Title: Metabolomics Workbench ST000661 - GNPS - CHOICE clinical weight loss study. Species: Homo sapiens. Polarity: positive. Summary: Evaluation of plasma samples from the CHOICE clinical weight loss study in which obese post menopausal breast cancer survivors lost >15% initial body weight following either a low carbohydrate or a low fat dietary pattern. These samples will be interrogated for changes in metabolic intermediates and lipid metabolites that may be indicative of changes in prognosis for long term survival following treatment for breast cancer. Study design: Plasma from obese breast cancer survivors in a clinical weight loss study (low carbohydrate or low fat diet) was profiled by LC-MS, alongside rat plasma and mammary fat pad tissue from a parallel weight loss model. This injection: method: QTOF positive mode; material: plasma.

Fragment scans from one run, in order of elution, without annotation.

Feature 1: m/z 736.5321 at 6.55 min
strong (>30%): 184.073 185.076
medium (5-30%): 186.077 359.259
weak (<5%): 378.274 125.000 734.242

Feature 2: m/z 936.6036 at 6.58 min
strong (>30%): 742.577
medium (5-30%): 936.605 184.073
weak (<5%): 742.529 742.640

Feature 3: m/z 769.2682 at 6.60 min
strong (>30%): 184.073 760.582
medium (5-30%): 125.000
weak (<5%): 185.076 766.145 86.099 627.534 166.063 577.515 504.337 496.334 767.143

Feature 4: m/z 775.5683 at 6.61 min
strong (>30%): 386.277 385.273 390.274 634.524 391.279
medium (5-30%): 184.073 757.528 185.076 508.283 509.287
weak (<5%): 292.301 186.078 119.087

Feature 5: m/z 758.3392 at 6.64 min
strong (>30%): 184.073
weak (<5%): 185.076 124.998 739.615 86.098 740.628 755.245 125.012

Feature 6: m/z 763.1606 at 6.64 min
strong (>30%): 184.073
medium (5-30%): 185.076 186.077 125.001
weak (<5%): 760.174 86.098 761.582

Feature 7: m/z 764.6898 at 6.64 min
strong (>30%): 579.534 184.074
medium (5-30%): 185.076 186.077
weak (<5%): 187.080 340.282 762.169 327.289 253.252 125.000

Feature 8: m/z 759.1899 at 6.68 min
strong (>30%): 184.073
medium (5-30%): 185.077 125.000
weak (<5%): 740.610 86.100 186.079 496.347

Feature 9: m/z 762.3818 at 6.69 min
strong (>30%): 184.074
medium (5-30%): 185.077 186.078
weak (<5%): 125.000 760.177 86.098 759.182

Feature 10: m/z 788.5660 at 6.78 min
strong (>30%): 184.074
medium (5-30%): 185.077 186.078
weak (<5%): 786.107 125.000 786.599

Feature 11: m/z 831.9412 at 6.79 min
strong (>30%): 184.072 772.547 648.560
medium (5-30%): 185.079 772.568 527.338 86.101
weak (<5%): 810.594 507.360

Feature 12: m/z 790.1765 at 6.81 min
strong (>30%): 184.074 185.076
medium (5-30%): 186.077 788.597 125.000
weak (<5%): 787.131 187.082 86.101

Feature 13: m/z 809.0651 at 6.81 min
strong (>30%): 184.073 749.503 625.516
medium (5-30%): 603.533 788.602 146.982 749.535 787.592 625.549
weak (<5%): 146.997

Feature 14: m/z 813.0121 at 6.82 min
strong (>30%): 184.073
medium (5-30%): 185.076 186.077
weak (<5%): 125.000 810.019 86.098

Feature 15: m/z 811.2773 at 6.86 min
strong (>30%): 184.073
medium (5-30%): 125.000
weak (<5%): 185.076 86.098 809.027 524.370 808.023

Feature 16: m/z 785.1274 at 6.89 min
strong (>30%): 184.074
medium (5-30%): 185.076
weak (<5%): 125.001 86.098

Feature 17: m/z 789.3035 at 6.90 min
strong (>30%): 184.074 185.077
medium (5-30%): 787.600 186.077 774.595 786.112 786.598
weak (<5%): 125.002 786.621

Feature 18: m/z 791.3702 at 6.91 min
strong (>30%): 606.553 651.539 184.075 605.540
medium (5-30%): 186.080 185.076 605.563
weak (<5%): 774.584

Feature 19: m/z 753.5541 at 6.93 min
strong (>30%): 753.556 612.539
medium (5-30%): 361.265 394.295
weak (<5%): 611.559 359.252 360.260 393.304 392.282 338.276 395.291 391.274 611.528 694.511 184.071 337.268 484.270 363.299 362.293 363.285 364.287 362.272 287.229 448.323 417.291 416.291 390.279 307.309

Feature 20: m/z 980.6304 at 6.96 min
strong (>30%): 786.599
medium (5-30%): 980.628 184.073

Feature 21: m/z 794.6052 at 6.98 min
strong (>30%): 794.600 653.549
medium (5-30%): 184.073
weak (<5%): 792.083 554.361 367.322

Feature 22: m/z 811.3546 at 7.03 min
strong (>30%): 184.072
medium (5-30%): 506.365 617.177 750.498
weak (<5%): 786.595 124.998 185.084 166.071

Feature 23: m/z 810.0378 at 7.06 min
strong (>30%): 184.073
medium (5-30%): 746.607 791.653
weak (<5%): 166.066 124.999 626.526 185.082

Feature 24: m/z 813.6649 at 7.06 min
strong (>30%): 184.074
medium (5-30%): 185.076 811.040 125.001
weak (<5%): 86.099 525.373

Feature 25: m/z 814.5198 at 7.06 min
strong (>30%): 184.074
medium (5-30%): 185.076 186.078
weak (<5%): 812.035 125.001

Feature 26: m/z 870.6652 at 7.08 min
strong (>30%): 812.615
medium (5-30%): 870.654 184.074
weak (<5%): 810.060

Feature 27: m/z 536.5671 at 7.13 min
strong (>30%): 265.271 264.268 266.275
medium (5-30%): 518.522 283.282 253.269 284.289 282.277 254.278
weak (<5%): 506.519 252.268 265.146 534.801 271.285 272.287 270.282

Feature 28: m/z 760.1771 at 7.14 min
strong (>30%): 184.073
weak (<5%): 125.000 741.624 86.098 166.062

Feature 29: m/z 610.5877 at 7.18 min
strong (>30%): 575.504 575.487 338.277 574.578
medium (5-30%): 312.264 59.065 339.280 59.075

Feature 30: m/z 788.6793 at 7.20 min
strong (>30%): 184.074
medium (5-30%): 786.118 125.000
weak (<5%): 184.855 524.371 86.099 185.075 605.547 504.344 166.062 184.970 506.360

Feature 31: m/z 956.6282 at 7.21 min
strong (>30%): 762.600
medium (5-30%): 184.074 956.641

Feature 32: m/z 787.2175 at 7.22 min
strong (>30%): 184.074
medium (5-30%): 185.077 125.001 768.642
weak (<5%): 784.105 785.630 785.164 86.099

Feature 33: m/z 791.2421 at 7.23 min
strong (>30%): 184.074
medium (5-30%): 185.077 186.077
weak (<5%): 789.629 125.000 86.099 788.108 788.131

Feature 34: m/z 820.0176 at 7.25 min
strong (>30%): 184.075
medium (5-30%): 811.667 125.001 761.613 793.666 610.593 185.076 445.277
weak (<5%): 657.615 504.345 628.598 760.612 759.509 639.615 262.253 793.645 761.590 760.566 678.520 677.514 166.064 636.588 611.618 606.550 465.342 760.530 811.697 760.638

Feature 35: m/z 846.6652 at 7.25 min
strong (>30%): 788.615 184.073
weak (<5%): 125.001 843.949 786.108

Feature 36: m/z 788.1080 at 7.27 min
strong (>30%): 184.073
medium (5-30%): 185.076 186.077 125.001
weak (<5%): 769.643 86.098 392.295 785.175 361.272

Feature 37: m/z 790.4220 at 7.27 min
strong (>30%): 184.073
medium (5-30%): 185.075 186.077 788.620 125.000
weak (<5%): 787.118 86.099

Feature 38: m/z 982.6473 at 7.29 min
strong (>30%): 788.615
medium (5-30%): 982.645 184.074

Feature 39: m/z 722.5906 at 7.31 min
strong (>30%): 581.540
medium (5-30%): 580.536 579.533

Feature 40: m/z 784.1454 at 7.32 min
strong (>30%): 184.074
medium (5-30%): 125.002 724.548

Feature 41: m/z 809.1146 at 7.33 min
strong (>30%): 184.074
medium (5-30%): 749.562 625.573 809.118 125.002
weak (<5%): 667.562 644.573 625.514 584.574 262.262 166.069 104.107 625.543

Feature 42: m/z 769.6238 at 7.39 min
strong (>30%): 769.628 628.603 610.591
medium (5-30%): 184.075 628.544 708.567 751.605 751.583
weak (<5%): 185.076 674.566 628.526 342.304 262.252 726.496

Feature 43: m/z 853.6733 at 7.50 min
strong (>30%): 853.664
medium (5-30%): 794.599 670.606 184.073 795.618
weak (<5%): 793.523 793.558 797.015 850.878 185.078 850.965 794.500 794.511

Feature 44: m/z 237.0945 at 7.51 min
strong (>30%): 116.969 195.036
medium (5-30%): 134.980 88.938
weak (<5%): 152.990 114.954 92.932

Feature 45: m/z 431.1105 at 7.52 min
strong (>30%): 237.083 195.035
medium (5-30%): 116.968 431.111
weak (<5%): 134.981 152.990 348.956

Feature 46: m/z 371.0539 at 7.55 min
strong (>30%): 195.036 371.055 116.970 293.004 310.998
medium (5-30%): 329.008 268.955 353.034
weak (<5%): 184.858

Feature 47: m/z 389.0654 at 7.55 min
strong (>30%): 195.036 116.969
medium (5-30%): 371.056
weak (<5%): 134.978 389.063 152.989 329.001 268.951

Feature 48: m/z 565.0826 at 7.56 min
strong (>30%): 371.055 195.036
medium (5-30%): 329.007 565.082 268.954 371.085 195.054
weak (<5%): 116.969 310.999 134.980

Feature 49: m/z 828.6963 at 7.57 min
strong (>30%): 828.694 184.073
medium (5-30%): 185.077 821.638
weak (<5%): 186.078 769.492 645.488 810.685 638.588 826.055 770.604 769.574 825.948 776.615 666.646 826.021

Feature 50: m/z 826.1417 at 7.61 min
strong (>30%): 184.073
medium (5-30%): 638.579 762.617 599.591 631.627 612.606 823.588 778.533 766.544 821.631 792.566 762.570 638.614 820.655 796.624
weak (<5%): 185.074

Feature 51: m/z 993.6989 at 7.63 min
strong (>30%): 799.667 933.626
medium (5-30%): 993.700 184.074 830.536
weak (<5%): 781.665 304.018 911.661 835.663
